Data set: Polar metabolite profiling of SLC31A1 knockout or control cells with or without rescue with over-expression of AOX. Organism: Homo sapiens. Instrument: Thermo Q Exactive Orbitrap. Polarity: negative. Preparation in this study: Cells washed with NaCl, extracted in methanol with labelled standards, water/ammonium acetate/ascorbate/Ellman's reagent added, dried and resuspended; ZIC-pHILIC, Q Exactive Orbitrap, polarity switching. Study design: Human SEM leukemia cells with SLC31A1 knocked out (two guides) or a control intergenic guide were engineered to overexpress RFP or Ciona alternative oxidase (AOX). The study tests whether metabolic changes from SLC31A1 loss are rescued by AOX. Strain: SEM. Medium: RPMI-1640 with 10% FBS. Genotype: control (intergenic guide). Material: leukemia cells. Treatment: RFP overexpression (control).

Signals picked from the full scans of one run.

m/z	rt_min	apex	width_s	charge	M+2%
242.005	3.76	1.5e6	10	-	-
823.918	3.79	1.4e6	16	-	-
173.007	3.79	1.1e6	6	-	-
229.016	3.81	1.3e6	7	-	-
178.987	3.81	1.1e6	9	-	-
303.957	3.83	7.7e5	6	-	-
154.994	3.83	1.5e6	27	-	-
263.975	3.86	1.2e6	4	-	-
228.997	3.86	1.1e6	9	-	-
257.930	3.88	1.4e6	7	-	-
108.004	3.88	1.3e6	16	-	-
78.906	3.91	1.3e6	21	-	-
147.015	3.91	1.1e6	12	-	-
228.008	3.93	1.5e6	15	-	-
138.943	3.93	1.2e6	7	-	-
302.015	3.93	1.2e6	21	-	-
259.949	3.95	7.0e5	7	-	-
149.998	3.96	1.4e6	7	-	-
76.748	3.96	9.1e5	7	-	-
173.007	3.98	1.4e6	10	-	-
618.958	4.00	8.9e5	15	-	-
258.034	4.01	1.2e6	4	-	-
307.129	4.03	1.4e6	7	-	-
151.994	4.03	1.2e6	6	-	-
275.013	4.03	1.2e6	7	-	-
429.936	4.11	1.1e6	4	-	-
307.033	4.12	8.1e5	9	-	-
273.992	4.12	6.4e5	6	-	-
78.906	4.13	1.0e6	6	-	-
255.233	4.15	6.0e5	10	-	-
302.015	4.15	1.5e6	22	-	-
138.943	4.15	1.2e6	7	-	-
246.986	4.18	1.4e6	3	-	-
310.977	4.18	1.1e6	12	-	-
233.977	4.23	1.2e6	10	-	-
618.959	4.25	9.6e5	10	-	-
303.957	4.25	9.2e5	10	-	-
76.748	4.28	1.2e6	16	-	-
228.997	4.30	1.5e6	16	-	-
306.843	4.30	1.1e6	3	-	-
395.187	4.35	1.3e6	9	-	-
198.015	4.35	1.3e6	9	-	-
169.995	4.38	1.6e6	6	-	-
255.234	4.40	7.5e5	9	-	-
233.977	4.40	1.4e6	6	-	-
263.974	4.40	1.2e6	13	-	-
246.986	4.43	1.2e6	7	-	-
78.906	4.48	1.1e6	9	-	-
310.978	4.50	1.5e6	9	-	-
76.748	4.53	1.4e6	16	-	-
242.005	4.55	1.5e6	9	-	-
150.002	4.55	1.0e6	7	-	-
244.008	4.57	1.0e6	7	-	-
169.996	4.60	1.5e6	6	-	-
307.128	4.60	1.5e6	22	-	-
147.015	4.62	1.5e6	9	-	-
259.095	4.62	8.6e5	5	-	-
243.989	4.64	1.5e6	52	-	-
138.002	4.65	1.3e6	7	-	-
246.986	4.65	1.3e6	6	-	-
176.018	4.65	1.2e6	7	-	-
175.025	4.70	1.3e6	6	-	-
153.946	4.72	1.4e6	9	-	-
241.974	4.75	1.6e6	13	-	-
138.968	4.77	1.2e6	9	-	-
303.957	4.79	1.1e6	19	-	-
139.030	4.82	1.4e6	7	-	-
289.982	4.91	7.6e5	6	-	-
228.998	4.92	1.1e6	12	-	-
76.748	4.92	1.0e6	9	-	-
78.906	4.94	1.3e6	31	-	-
263.974	4.94	1.1e6	7	-	-
259.949	4.96	8.5e5	10	-	-
302.015	4.99	1.5e6	22	-	-
303.993	4.99	6.8e5	6	-	-
260.013	5.01	1.1e6	19	-	-
138.002	5.02	1.5e6	7	-	-
292.965	5.02	1.0e6	11	-	-
306.842	5.04	1.3e6	15	-	-
138.943	5.04	1.3e6	6	-	-
399.960	5.04	1.0e6	7	-	-
138.968	5.09	1.2e6	19	-	-
305.979	5.12	1.4e6	10	-	-
263.973	5.12	9.6e5	7	-	-
189.979	5.17	1.6e6	13	-	-
310.977	5.17	1.4e6	15	-	-
76.748	5.17	1.1e6	7	-	-
228.997	5.19	8.7e5	6	-	-
230.995	5.19	1.5e6	6	-	-
151.994	5.19	1.3e6	7	-	-
135.057	5.19	1.2e6	7	-	-
270.042	5.22	1.4e6	10	-	-
307.129	5.22	1.1e6	9	-	-
178.987	5.24	1.5e6	15	-	-
199.022	5.24	1.0e6	13	-	-
140.990	5.24	1.0e6	6	-	-
399.960	5.24	7.4e5	4	-	-
244.008	5.24	7.0e5	6	-	-
246.024	5.26	9.7e5	15	-	-
292.965	5.29	8.6e5	21	-	-
255.233	5.29	7.5e5	21	-	-
302.015	5.29	5.4e5	6	-	-
169.995	5.31	9.2e5	9	-	-
228.997	5.31	6.6e5	9	-	-
335.017	5.31	6.1e5	13	-	-
229.999	5.34	1.0e6	6	-	-
260.013	5.38	5.4e5	7	-	-
154.003	5.39	1.5e6	7	-	-
168.046	5.39	1.1e6	7	-	-
262.983	5.41	1.5e6	7	-	-
122.025	5.41	1.1e6	34	-	-
222.982	5.41	1.0e6	16	-	-
215.988	5.41	9.8e5	6	-	-
243.985	5.41	8.7e5	16	-	-
128.035	5.41	6.8e5	6	-	-
394.752	5.44	1.5e6	6	-	-
154.994	5.44	1.3e6	9	-	-
274.000	5.44	6.9e5	6	-	-
416.948	5.44	6.8e5	6	-	-
306.840	5.44	6.0e5	6	-	-
202.987	5.46	1.2e6	13	-	-
257.938	5.46	7.6e5	4	-	-
150.002	5.49	1.4e6	30	-	-
138.968	5.49	9.3e5	9	-	-
156.996	5.49	9.1e5	9	-	-
212.018	5.49	8.2e5	15	-	-
257.875	5.51	1.2e6	9	-	-
175.486	5.51	1.2e6	9	-	-
87.996	5.51	1.2e6	10	-	-
189.992	5.51	9.6e5	15	-	-
228.008	5.51	7.6e5	6	-	-
178.987	5.51	7.3e5	10	-	-
235.978	5.51	5.8e5	10	-	-
186.957	5.51	5.4e5	7	-	-
395.914	5.53	8.5e5	74	-	-
258.096	5.54	1.5e6	7	-	-
153.946	5.56	6.1e5	22	-	-
306.844	5.56	4.8e5	22	-	-
88.106	5.59	6.4e5	7	-	-
168.046	5.59	5.9e5	6	-	-
234.985	5.61	5.9e5	9	-	-
188.984	5.61	5.8e5	9	-	-
258.018	5.63	9.9e5	21	-	-
141.019	5.64	1.4e6	16	-	-
277.991	5.66	1.5e6	10	-	-
88.107	5.66	6.2e5	9	-	-
154.996	5.68	1.4e6	7	-	-
87.997	5.68	1.0e6	9	-	-
145.014	5.68	1.0e6	19	-	-
179.996	5.68	8.3e5	12	-	-
261.062	5.68	7.5e5	15	-	-
140.990	5.68	4.8e5	6	-	-
263.974	5.68	3.5e5	6	-	-
243.985	5.71	6.9e5	6	-	-
154.048	5.71	4.2e5	7	-	-
76.748	5.71	3.8e5	7	-	-
395.189	5.73	5.5e5	6	-	-
102.020	5.73	9.9e5	19	-	-
189.979	5.73	5.5e5	10	-	-
415.011	5.73	5.4e5	19	-	-
277.009	5.73	4.3e5	6	-	-
258.099	5.73	4.2e5	4	-	-
303.957	5.75	3.1e5	6	-	-
108.004	5.76	7.3e5	12	-	-
169.995	5.76	5.5e5	7	-	-
83.014	5.76	5.1e5	9	-	-
156.002	5.78	5.6e5	12	-	-
215.988	5.78	4.9e5	9	-	-
244.007	5.78	3.9e5	7	-	-
335.016	5.80	3.0e5	10	-	-
87.997	5.81	1.0e6	13	-	-
135.030	5.81	6.2e5	7	-	-
257.865	5.81	5.4e5	4	-	-
154.015	5.81	5.0e5	37	-	-
395.049	5.83	9.0e5	11	-	-
586.993	5.83	1.2e6	41	-	-
395.927	5.85	6.7e5	28	-	-
270.042	5.88	4.6e5	7	-	-
124.987	5.88	4.7e5	15	-	-
587.996	5.88	4.4e5	16	-	-
179.996	5.88	4.3e5	9	-	-
277.991	5.90	8.1e5	6	-	-
85.030	5.91	9.8e5	37	-	-
154.996	5.91	8.9e5	6	-	-
152.984	5.91	7.6e5	6	-	-
257.868	5.91	5.5e5	3	-	-
71.014	5.91	4.8e5	28	-	-
168.046	5.91	3.0e5	10	-	-
257.959	5.92	1.5e6	12	-	-
257.875	5.93	7.5e5	6	-	-
197.481	5.93	5.8e5	10	-	-
154.047	5.93	4.7e5	9	-	-
277.009	5.93	3.4e5	12	-	-
307.129	5.95	2.5e5	15	-	-
396.909	5.97	3.3e5	7	-	-
306.967	5.98	1.0e6	19	-	-
108.004	5.98	7.2e5	9	-	-
87.009	5.98	7.2e5	27	-	-
618.959	5.98	4.4e5	9	-	-
261.062	5.98	3.3e5	14	-	-
273.999	5.98	2.9e5	10	-	-
127.004	6.00	5.1e5	9	-	-
130.023	6.00	3.9e5	6	-	-
335.017	6.00	3.3e5	18	-	-
368.011	6.02	2.9e5	18	-	-
149.998	6.03	4.3e5	18	-	-
165.997	6.03	3.1e5	9	-	-
258.099	6.03	2.9e5	4	-	-
257.937	6.03	2.8e5	5	-	-
153.946	6.03	2.8e5	18	-	-
458.909	6.05	7.1e5	16	-	-
179.996	6.05	4.7e5	10	-	-
203.083	6.05	4.6e5	6	-	-
379.979	6.05	3.7e5	16	-	-
156.996	6.05	3.4e5	13	-	-
154.048	6.05	3.0e5	16	-	-
365.998	6.05	2.7e5	7	-	-
152.985	6.08	9.5e5	15	-	-
292.965	6.08	8.9e5	28	-	-
338.958	6.08	8.6e5	22	-	-
222.982	6.08	5.6e5	15	-	-
185.965	6.08	5.3e5	10	-	-
212.018	6.08	5.0e5	9	-	-
165.041	6.08	3.8e5	7	-	-
167.988	6.08	2.9e5	7	-	-
186.957	6.10	4.7e5	18	-	-
396.177	6.10	2.8e5	12	-	-
76.748	6.10	2.5e5	6	-	-
98.994	6.10	2.2e5	9	-	-
228.951	6.13	7.7e5	24	-	-
351.012	6.13	4.9e5	22	-	-
306.842	6.13	2.5e5	12	-	-
105.019	6.15	4.1e5	16	-	-
258.026	6.20	3.4e5	21	-	-
197.481	6.20	3.2e5	7	-	-
137.036	6.20	2.9e5	10	-	-
283.264	6.20	2.5e5	13	-	-
258.019	6.22	3.8e5	8	-	-
152.985	6.22	8.6e5	6	-	-
153.988	6.22	6.4e5	9	-	-
135.030	6.22	5.6e5	19	-	-
174.013	6.22	3.6e5	10	-	-
230.982	6.25	1.4e6	18	-	-
391.034	6.25	1.1e6	3	-	-
257.872	6.25	9.8e5	22	-	-
277.992	6.25	9.7e5	40	-	-
177.979	6.25	8.2e5	7	-	-
259.970	6.25	6.7e5	15	-	-
123.986	6.25	6.4e5	19	-	-
198.002	6.25	5.5e5	16	-	-
156.001	6.25	5.0e5	46	-	-
261.974	6.25	4.7e5	10	-	-
167.988	6.25	4.5e5	7	-	-
88.106	6.25	4.1e5	6	-	-
584.977	6.25	2.6e5	4	-	-
78.906	6.25	2.5e5	7	-	-
625.952	6.27	3.4e5	6	-	-
229.959	6.27	9.9e5	6	-	-
87.997	6.27	9.7e5	21	-	-
395.995	6.27	6.9e5	9	-	-
174.002	6.27	4.8e5	10	-	-
106.996	6.30	1.2e6	10	-	-
75.009	6.30	5.4e5	30	-	-
88.106	6.30	4.1e5	25	-	-
71.014	6.30	3.5e5	9	-	-
394.762	6.32	1.2e6	14	-	-
307.004	6.32	8.5e5	10	-	-
152.985	6.32	8.3e5	7	-	-
258.095	6.32	8.1e5	13	-	-
416.947	6.32	8.1e5	33	-	-
225.998	6.32	5.5e5	15	-	-
124.987	6.32	4.2e5	16	-	-
175.982	6.32	3.9e5	6	-	-
205.974	6.32	3.6e5	13	-	-
212.018	6.32	3.4e5	7	-	-
257.959	6.34	1.3e6	9	-	-
277.996	6.35	7.0e5	16	-	-
258.089	6.35	6.3e5	12	-	-
759.975	6.35	6.1e5	10	-	-
352.982	6.35	4.6e5	27	-	-
395.183	6.37	7.9e5	8	-	-
307.023	6.37	6.8e5	22	-	-
396.022	6.37	6.4e5	19	-	-
154.996	6.37	8.4e5	13	-	-
134.007	6.37	6.5e5	19	-	-
167.988	6.40	5.3e5	9	-	-
76.748	6.40	2.9e5	24	-	-
310.977	6.40	2.6e5	6	-	-
394.883	6.42	8.9e5	12	-	-
153.992	6.42	1.5e6	18	-	-
154.996	6.42	6.9e5	19	-	-
229.016	6.42	6.5e5	9	-	-
139.985	6.42	5.4e5	6	-	-
232.994	6.42	4.2e5	18	-	-
395.927	6.44	8.3e5	19	-	-
306.949	6.44	6.5e5	47	-	-
395.188	6.44	5.8e5	5	-	-
396.909	6.44	5.0e5	12	-	-
306.843	6.44	2.9e5	15	-	-
306.957	6.47	5.3e5	6	-	-
812.925	6.47	1.5e6	62	-	-
87.997	6.47	1.1e6	9	-	-
152.985	6.47	8.8e5	22	-	-
153.989	6.47	6.4e5	19	-	-
214.995	6.47	4.5e5	7	-	-
335.017	6.47	3.2e5	27	-	-
184.023	6.47	2.2e5	6	-	-
229.961	6.49	1.4e5	7	-	-
257.967	6.50	1.5e6	9	-	-
395.172	6.50	1.4e6	27	-	-
154.048	6.50	3.4e5	21	-	-
182.995	6.50	3.4e5	10	-	-
225.997	6.50	2.7e5	9	-	-
394.744	6.52	4.8e5	7	-	-
306.967	6.55	6.9e5	6	-	-
395.995	6.55	6.6e5	16	-	-
139.989	6.57	1.6e6	10	-	-
394.750	6.59	8.8e5	10	-	-
395.166	6.59	7.3e5	6	-	-
625.953	6.60	3.3e5	15	-	-
115.004	6.60	2.6e5	10	-	-
232.994	6.60	2.1e5	6	-	-
307.129	6.60	2.1e5	10	-	-
98.994	6.60	1.9e5	13	-	-
394.764	6.62	5.4e5	10	-	-
212.984	6.62	3.0e5	13	-	-
123.009	6.62	2.9e5	66	-	-
378.970	6.62	2.2e5	15	-	-
122.025	6.65	6.2e5	33	-	-
584.977	6.65	4.5e5	24	-	-
88.107	6.65	1.9e5	12	-	-
395.190	6.67	5.0e5	4	-	-
759.975	6.67	6.6e5	16	-	-
813.927	6.67	4.9e5	15	-	-
150.002	6.67	2.4e5	10	-	-
283.264	6.67	2.1e5	10	-	-
306.842	6.67	1.7e5	13	-	-
154.985	6.70	6.7e5	9	-	-
128.035	6.72	1.4e6	31	-	-
154.003	6.72	5.2e5	9	-	-
217.021	6.72	4.5e5	21	-	-
137.025	6.72	2.2e5	63	-	-
229.016	6.72	2.1e5	7	-	-
153.945	6.72	1.7e5	6	-	-
395.947	6.74	1.3e6	6	-	-
154.995	6.74	3.5e5	6	-	-
316.040	6.74	2.2e5	6	-	-
399.962	6.74	1.8e5	4	-	-
270.042	6.74	1.0e5	18	-	-
121.030	6.77	8.9e5	110	-	-
277.009	6.77	2.3e5	24	-	-
200.998	6.77	2.1e5	7	-	-
372.958	6.77	2.0e5	4	-	-
115.076	6.77	1.7e5	6	-	-
99.009	6.79	1.5e6	6	-	-
101.024	6.79	1.5e6	40	-	-
201.026	6.79	4.5e5	16	-	-
136.041	6.79	3.2e5	70	-	-
137.105	6.79	2.4e5	37	-	-
537.008	6.79	1.1e5	6	-	-
247.063	6.82	8.2e5	6	-	-
291.053	6.82	5.2e5	6	-	-
115.003	6.82	4.7e5	4	-	-
365.037	6.82	3.0e5	46	-	-
248.974	6.82	2.9e5	12	-	-
334.051	6.82	2.8e5	9	-	-
164.989	6.82	2.2e5	7	-	-
144.002	6.82	1.8e5	7	-	-
198.986	6.82	1.7e5	6	-	-
290.057	6.82	1.7e5	4	-	-
368.983	6.82	1.7e5	7	-	-
556.983	6.82	1.5e5	4	-	-
217.053	6.82	1.4e5	6	-	-
125.995	6.82	1.1e5	7	-	-
280.104	6.84	1.6e5	15	-	-
381.970	6.84	8.8e4	15	-	-
203.037	6.84	1.6e6	7	-	-
163.061	6.84	8.6e5	16	-	-
189.041	6.84	4.7e5	21	-	-
760.971	6.84	4.6e5	15	1	-
165.067	6.84	3.1e5	16	-	-
154.997	6.84	2.6e5	10	-	-
153.067	6.84	2.3e5	19	-	-
291.036	6.84	2.0e5	15	-	-
362.043	6.84	1.9e5	7	-	-
246.067	6.84	1.8e5	6	-	-
353.037	6.84	1.7e5	17	-	-
557.021	6.84	1.6e5	17	-	-
329.052	6.84	1.6e5	18	-	-
313.057	6.84	1.2e5	19	-	-
319.049	6.86	1.6e6	12	-	-
335.063	6.86	1.3e6	19	1	-
333.047	6.86	1.2e6	18	-	-
363.039	6.86	6.5e5	8	1	-
247.027	6.86	3.8e5	6	-	-
289.056	6.86	2.8e5	18	-	-
594.978	6.86	2.7e5	6	-	-
378.989	6.86	2.6e5	10	-	-
304.068	6.86	2.2e5	17	-	-
315.072	6.86	1.4e5	13	-	-
